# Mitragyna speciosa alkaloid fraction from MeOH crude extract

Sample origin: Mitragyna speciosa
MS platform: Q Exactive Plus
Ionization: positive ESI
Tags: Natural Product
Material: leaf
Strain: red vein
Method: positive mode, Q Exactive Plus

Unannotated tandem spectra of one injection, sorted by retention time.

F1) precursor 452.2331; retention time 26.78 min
105.070	4
273.139	13
274.143	4
289.133	50
290.136	11
303.149	2
316.144	6
369.181	2
413.266	2
420.207	100
421.210	35
422.212	4
452.233	83

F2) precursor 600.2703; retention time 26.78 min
187.097	6
189.042	5
204.065	45
205.068	7
331.144	6
349.154	9
365.184	4
367.167	5
381.180	10
382.187	4
395.196	6
397.211	15
398.215	4
600.270	100

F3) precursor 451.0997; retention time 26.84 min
105.070	4
273.139	16
274.144	2
289.133	49
290.136	6
303.149	3
316.144	4
419.194	2
420.207	100
421.211	18
449.169	5
451.100	52

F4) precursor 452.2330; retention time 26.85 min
105.070	3
273.139	14
274.142	4
289.133	56
290.136	12
303.149	3
314.127	3
316.145	4
369.183	3
413.267	3
420.207	100
421.210	34
422.215	3
452.233	85

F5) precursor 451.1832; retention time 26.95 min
111.044	3
149.023	7
155.070	6
193.050	12
255.087	3
273.139	8
289.133	30
290.137	3
407.194	19
408.196	3
420.150	3
420.207	58
421.210	12
451.184	100

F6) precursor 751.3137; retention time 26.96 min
111.043	2
134.019	2
149.023	2
155.071	3
193.050	3
194.988	2
279.125	2
281.103	5
345.119	2
493.162	2
497.236	5
499.218	3
721.124	2
751.314	100

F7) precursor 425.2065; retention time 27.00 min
174.091	3
229.097	3
279.113	3
279.149	5
280.155	3
281.164	7
309.159	100
310.163	27
311.164	3
381.181	3
393.180	10
394.185	3
397.212	8
425.207	75

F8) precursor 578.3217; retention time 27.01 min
182.117	3
227.118	8
281.166	6
282.169	3
309.124	6
341.150	11
349.155	6
367.165	3
381.181	7
382.184	4
397.212	49
398.215	12
409.210	6
578.322	100

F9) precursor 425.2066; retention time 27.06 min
174.091	3
227.118	3
255.113	3
279.113	2
279.148	6
281.164	8
293.128	2
294.134	3
309.159	100
310.163	24
393.181	10
397.211	8
398.214	2
425.207	76

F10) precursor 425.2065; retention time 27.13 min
174.091	2
227.117	2
229.097	3
279.149	6
281.164	8
293.129	2
309.159	100
310.163	22
381.181	2
393.181	10
394.145	4
397.212	9
398.215	3
425.207	78

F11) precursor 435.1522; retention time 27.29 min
59.057	3
75.998	3
82.945	3
124.953	4
199.086	8
221.069	12
273.878	4
429.303	4
433.116	6
435.153	100

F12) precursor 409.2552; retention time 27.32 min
51.008	1
75.044	1
77.907	1
89.961	1
93.949	1
107.967	2
196.881	1
199.257	1
229.097	2
295.151	2
335.138	2
379.167	2
409.256	100

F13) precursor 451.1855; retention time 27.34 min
305.092	3
306.100	3
307.144	3
320.115	2
335.139	100
336.142	25
337.147	2
419.159	10
420.163	3
451.186	60

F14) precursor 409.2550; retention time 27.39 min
71.041	3
104.052	3
107.967	6
163.099	3
211.967	3
229.097	5
295.149	4
335.139	6
365.149	4
376.137	9
379.162	4
393.186	4
409.256	100

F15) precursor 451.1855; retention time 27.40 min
305.092	3
306.098	3
307.144	3
320.116	2
335.139	100
336.142	26
419.161	10
420.163	2
451.186	58

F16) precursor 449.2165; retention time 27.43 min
69.070	3
149.023	4
235.096	3
305.092	2
306.100	2
335.139	100
419.160	11
449.217	4

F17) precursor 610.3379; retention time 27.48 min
177.102	3
204.113	5
303.148	8
319.144	24
320.147	6
351.170	6
451.250	11
452.253	4
478.260	60
479.263	20
534.323	22
535.325	9
578.312	5
610.338	100

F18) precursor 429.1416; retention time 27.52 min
174.092	10
199.086	25
200.071	6
200.091	6
201.102	7
229.097	95
230.100	17
375.133	9
397.116	26
397.175	16
398.119	8
398.178	5
415.126	19
429.142	100

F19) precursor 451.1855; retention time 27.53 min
210.184	4
279.149	36
280.150	7
305.091	4
306.096	4
335.139	100
335.175	4
336.142	24
344.312	6
367.199	6
395.197	16
396.198	5
419.155	7
451.181	89

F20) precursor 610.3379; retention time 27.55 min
177.102	4
204.113	5
303.148	9
319.144	24
320.148	6
351.171	5
451.249	9
452.251	4
478.260	55
479.263	19
534.322	23
535.326	10
578.313	5
610.338	100

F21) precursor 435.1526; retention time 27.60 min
75.044	1
82.945	1
107.968	1
187.047	1
199.086	8
221.068	13
222.072	2
435.152	100

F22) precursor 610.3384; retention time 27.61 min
177.102	3
204.113	6
303.150	8
319.144	24
320.148	6
351.170	5
451.249	9
452.255	3
478.260	50
479.263	18
534.322	21
535.327	9
578.308	4
610.338	100

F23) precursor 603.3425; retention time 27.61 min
227.118	7
253.133	3
331.142	3
335.139	3
349.154	12
350.156	2
365.186	5
367.165	7
368.169	2
381.181	14
382.183	4
397.213	3
423.228	4
603.343	100

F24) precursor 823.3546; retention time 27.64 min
174.091	11
229.097	100
230.100	14
271.144	35
389.186	19
420.206	12
421.212	22
449.207	40
450.209	12
463.258	13
495.210	15
779.364	69
780.368	34
823.354	66

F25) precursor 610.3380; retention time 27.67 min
204.113	6
303.150	8
319.144	23
320.145	5
351.170	5
451.249	11
452.253	4
478.260	52
479.263	20
534.324	23
535.325	11
554.277	4
578.314	4
610.338	100

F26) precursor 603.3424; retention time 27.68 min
227.118	7
239.117	2
253.132	3
331.146	3
335.138	3
349.154	11
365.186	5
367.165	6
368.168	2
381.180	13
382.183	3
397.211	3
423.227	4
603.343	100

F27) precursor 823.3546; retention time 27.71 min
174.091	14
201.102	13
229.097	100
230.100	17
271.143	34
389.184	17
420.203	13
421.211	20
449.206	41
450.206	15
495.210	10
779.364	72
780.373	35
823.353	78

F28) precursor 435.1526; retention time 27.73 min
54.063	2
56.087	2
95.972	2
199.086	8
200.126	3
221.068	11
251.153	2
349.186	2
435.152	100

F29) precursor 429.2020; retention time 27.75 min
163.039	5
174.091	11
184.075	3
199.085	5
200.071	11
200.092	3
201.102	7
207.065	7
229.097	100
230.100	15
337.153	7
365.149	3
397.175	21
398.179	6

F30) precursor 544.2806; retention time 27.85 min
107.967	2
160.075	8
163.063	4
178.086	14
197.107	9
198.111	2
251.154	3
311.138	4
319.145	2
367.202	15
368.204	4
379.201	39
380.205	12
544.281	100

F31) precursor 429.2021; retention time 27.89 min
149.060	2
174.091	10
199.086	4
200.071	12
201.102	8
214.074	3
229.097	100
230.100	16
337.154	7
365.149	4
397.176	22
398.179	7
429.203	2

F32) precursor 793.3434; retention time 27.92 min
199.086	40
227.118	8
241.132	11
389.184	9
395.198	9
397.212	100
398.215	27
421.210	9
449.206	17
450.211	6
495.213	6
749.353	21
750.357	9
793.337	26

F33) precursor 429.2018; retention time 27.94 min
174.091	10
199.086	3
200.071	11
201.102	7
214.074	3
229.097	100
230.100	15
337.154	7
365.149	3
397.176	21
398.179	7
429.203	2

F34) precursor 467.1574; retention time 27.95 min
89.060	2
178.151	1
229.097	7
251.079	8
252.082	2
297.119	1
337.754	1
339.795	2
351.362	1
465.163	25
467.158	100

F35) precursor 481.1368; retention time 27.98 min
105.070	3
303.113	6
303.149	12
304.121	4
319.144	40
320.147	5
346.155	5
434.185	5
435.192	3
450.217	100
451.149	5
451.220	20
481.137	8

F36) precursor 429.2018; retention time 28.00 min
160.075	2
174.091	10
184.076	3
199.087	4
200.071	13
201.102	9
214.073	2
229.097	100
230.100	16
337.155	7
365.151	4
397.176	24
398.178	6

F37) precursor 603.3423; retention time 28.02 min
227.118	7
239.118	2
253.134	3
331.145	3
335.139	3
349.154	10
350.158	2
365.187	4
367.165	5
381.181	11
382.184	3
397.211	1
423.227	4
603.343	100

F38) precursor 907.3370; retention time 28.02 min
229.097	7
251.079	11
465.163	100
466.166	29
467.170	4

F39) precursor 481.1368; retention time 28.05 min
105.070	3
303.112	8
303.149	12
304.119	5
319.144	40
320.147	5
346.154	4
434.186	6
435.192	2
450.218	100
451.149	3
451.220	21
481.137	8

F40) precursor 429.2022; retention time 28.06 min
174.092	17
199.087	45
200.071	20
200.090	6
201.102	7
229.097	100
230.100	15
311.140	7
337.154	7
397.176	28
398.179	8
398.223	7
399.133	7
429.205	6

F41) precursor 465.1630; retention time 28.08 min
80.948	1
119.136	1
174.090	1
179.915	1
201.102	1
229.097	15
230.100	2
251.079	17
252.083	2
269.065	1
465.163	100

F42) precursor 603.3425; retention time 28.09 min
227.118	7
239.118	2
253.132	3
281.164	2
331.144	2
335.139	2
349.155	10
350.157	2
365.186	5
367.165	5
381.180	13
382.185	4
423.227	4
603.343	100

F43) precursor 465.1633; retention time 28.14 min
80.948	4
85.962	3
105.977	3
107.967	5
135.099	3
229.097	17
251.079	22
324.120	3
465.163	100

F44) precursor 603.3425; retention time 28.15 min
227.119	7
253.133	3
281.165	2
331.146	3
335.141	3
349.154	10
350.158	4
365.185	5
367.164	6
381.181	15
382.184	3
423.228	5
587.312	2
603.343	100

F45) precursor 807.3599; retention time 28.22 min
174.091	15
184.076	5
199.086	7
201.102	13
214.073	7
229.097	100
230.100	12
503.252	4
515.255	8
547.281	18
548.285	7
763.376	9
764.375	5
807.359	59

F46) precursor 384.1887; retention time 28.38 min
304.152	3
306.131	3
320.110	3
321.157	2
322.163	13
323.166	5
334.126	5
335.131	3
349.154	7
350.157	100
351.160	43
352.163	5
382.184	25

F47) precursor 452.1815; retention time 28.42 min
251.117	11
252.125	8
279.149	7
306.101	8
307.143	9
363.132	8
364.138	6
367.165	100
368.168	24
379.165	9
380.173	12
381.146	6
395.159	7
452.180	22

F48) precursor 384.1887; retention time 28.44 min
304.152	3
306.131	3
320.110	3
322.163	12
323.166	4
334.126	4
335.132	2
349.154	8
350.158	100
351.160	43
352.163	6
382.184	26

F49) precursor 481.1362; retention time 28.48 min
97.973	2
106.093	3
141.052	3
226.132	3
303.114	4
303.150	6
319.142	22
333.161	3
450.218	50
451.222	12
470.568	3
479.266	3
481.138	100

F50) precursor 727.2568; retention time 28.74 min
69.070	3
98.879	3
111.044	4
149.023	7
155.070	4
173.080	4
193.050	10
237.075	9
271.089	3
279.122	4
283.115	6
494.259	4
517.204	6
727.255	100

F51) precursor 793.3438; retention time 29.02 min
174.091	14
201.102	11
229.097	100
230.100	12
271.145	23
303.148	11
359.175	11
391.201	13
419.195	30
465.204	11
473.241	10
749.355	29
750.355	11
793.342	79

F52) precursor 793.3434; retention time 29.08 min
174.092	11
199.087	12
201.102	14
229.097	100
230.101	12
271.144	23
359.177	11
391.201	14
419.197	33
420.201	10
465.202	15
749.350	23
750.359	18
793.343	94

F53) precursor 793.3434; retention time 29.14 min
174.091	17
199.086	25
201.102	13
229.097	95
230.100	11
271.145	23
397.210	14
409.211	19
419.198	33
449.208	13
600.266	13
749.354	26
750.356	17
793.342	100

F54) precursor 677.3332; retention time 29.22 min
265.096	4
266.105	5
281.128	100
282.132	19
395.196	38
396.200	12
397.211	8
398.215	3

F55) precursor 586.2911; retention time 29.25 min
176.071	1
362.150	1
374.151	3
388.202	6
389.205	3
390.181	15
391.183	4
488.209	1
498.237	1
538.964	1
554.310	2
570.261	5
571.262	2
586.290	100

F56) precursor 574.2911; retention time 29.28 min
150.055	5
160.076	6
163.063	4
178.086	9
227.118	9
239.118	2
341.149	6
381.181	4
393.180	4
397.212	14
398.217	4
409.212	29
410.215	8
574.291	100

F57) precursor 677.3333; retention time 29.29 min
265.097	2
266.104	6
281.128	100
282.132	17
395.196	28
396.199	8
397.210	8

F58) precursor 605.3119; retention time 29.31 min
144.080	5
199.086	3
211.087	3
237.102	6
253.133	14
353.185	2
393.209	7
394.209	3
421.202	50
422.206	17
423.215	2
573.285	5
574.290	3
605.311	100

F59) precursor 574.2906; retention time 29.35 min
150.055	4
160.076	5
163.063	3
178.086	9
227.118	8
341.149	6
349.155	3
381.180	3
393.180	3
397.212	14
398.215	4
409.212	26
410.215	8
574.291	100

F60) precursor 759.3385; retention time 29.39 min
155.070	5
163.039	3
173.081	3
207.065	6
288.088	9
303.112	15
304.116	4
316.083	7
331.107	100
332.111	23
363.133	95
364.137	20
365.141	2
759.339	18
